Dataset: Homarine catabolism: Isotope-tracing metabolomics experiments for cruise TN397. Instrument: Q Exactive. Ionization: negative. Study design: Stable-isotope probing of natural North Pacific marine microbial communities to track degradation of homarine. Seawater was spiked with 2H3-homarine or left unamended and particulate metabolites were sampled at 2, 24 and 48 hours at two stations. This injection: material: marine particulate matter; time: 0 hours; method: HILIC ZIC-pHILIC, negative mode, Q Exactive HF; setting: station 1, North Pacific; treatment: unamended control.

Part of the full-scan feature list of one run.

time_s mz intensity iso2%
1168 134.894 6.7e4 -
1168 150.959 6.3e4 -
1168 136.939 4.8e4 -
1169 203.057 5.0e4 -
1170 149.962 5.6e4 -
1171 61.037 7.7e4 -
1172 232.084 5.4e4 -
1172 164.057 4.5e4 -
1175 61.001 4.5e5 -
1176 182.057 5.2e4 -
1176 153.030 4.6e4 -
1176 241.085 4.3e4 -
1177 160.070 5.1e4 -
1178 229.084 5.3e4 -
1179 155.045 6.2e4 -
1179 61.036 1.1e5 -
1180 61.002 1.9e5 -
1180 61.027 7.9e4 -
1180 207.088 5.3e4 -
1182 91.021 1.8e5 -
1185 213.089 4.8e4 -
1186 177.041 6.3e4 -
1186 123.030 6.3e4 -
1186 170.047 5.2e4 -
1186 110.037 4.4e4 -
1187 86.024 5.0e5 -
1187 76.990 2.1e5 -
1187 173.104 7.5e4 -
1188 61.009 4.7e4 -
1189 61.002 2.5e5 -
1190 218.068 4.3e4 -
1191 61.008 6.7e4 -
1192 61.027 8.0e4 -
1192 190.062 5.3e4 -
1193 119.060 1.2e5 -
1193 241.085 5.8e4 -
1193 68.024 5.7e4 -
1193 153.066 4.8e4 -
1196 61.017 3.9e5 -
1196 283.265 6.1e4 -
1196 182.047 5.5e4 -
1196 188.094 5.1e4 -
1196 172.957 4.8e4 -
1196 227.057 4.4e4 -
1197 173.083 1.8e5 -
1197 190.974 1.1e5 -
1197 226.073 5.4e4 -
1197 211.074 4.9e4 -
1197 217.073 4.5e4 -
1198 110.043 1.8e5 -
1198 168.077 6.5e4 -
1198 238.892 4.3e4 -
1199 61.004 9.3e4 -
1199 61.027 8.5e4 -
1199 115.006 6.7e4 -
1199 131.043 4.5e4 -
1200 136.939 1.2e5 -
1200 107.037 9.4e4 -
1200 118.941 7.9e4 -
1202 171.138 5.6e4 -
1203 109.003 5.3e4 -
1203 69.016 5.2e4 -
1204 214.081 7.0e4 -
1205 92.013 6.3e4 -
1205 215.094 5.9e4 -
1206 68.024 8.1e4 -
1206 93.019 7.3e4 -
1207 61.001 3.9e5 -
1207 132.039 6.3e4 -
1208 146.072 1.9e5 -
1208 118.004 7.3e4 -
1208 103.039 5.1e4 -
1208 146.046 4.6e4 -
1208 111.055 4.8e5 -
1208 99.019 4.4e5 -
1208 138.066 2.9e5 -
1208 84.019 2.5e5 -
1208 186.078 2.3e5 -
1208 140.046 2.2e5 -
1208 139.050 1.8e5 -
1208 190.073 1.6e5 -
1208 137.046 1.4e5 -
1208 133.059 1.3e5 -
1208 178.062 1.3e5 -
1208 147.030 1.2e5 -
1208 61.036 1.0e5 -
1208 158.072 8.7e4 -
1208 200.057 8.5e4 -
1208 199.074 6.3e4 -
1208 124.014 5.4e4 -
1208 151.070 4.8e4 -
1208 185.046 4.7e4 -
1208 126.066 4.7e4 -
1208 220.084 4.6e4 -
1208 153.066 4.6e4 -
1208 226.873 4.4e4 -
1209 133.051 4.8e5 -
1209 175.062 4.1e5 -
1209 189.078 2.6e5 -
1209 120.019 1.8e5 -
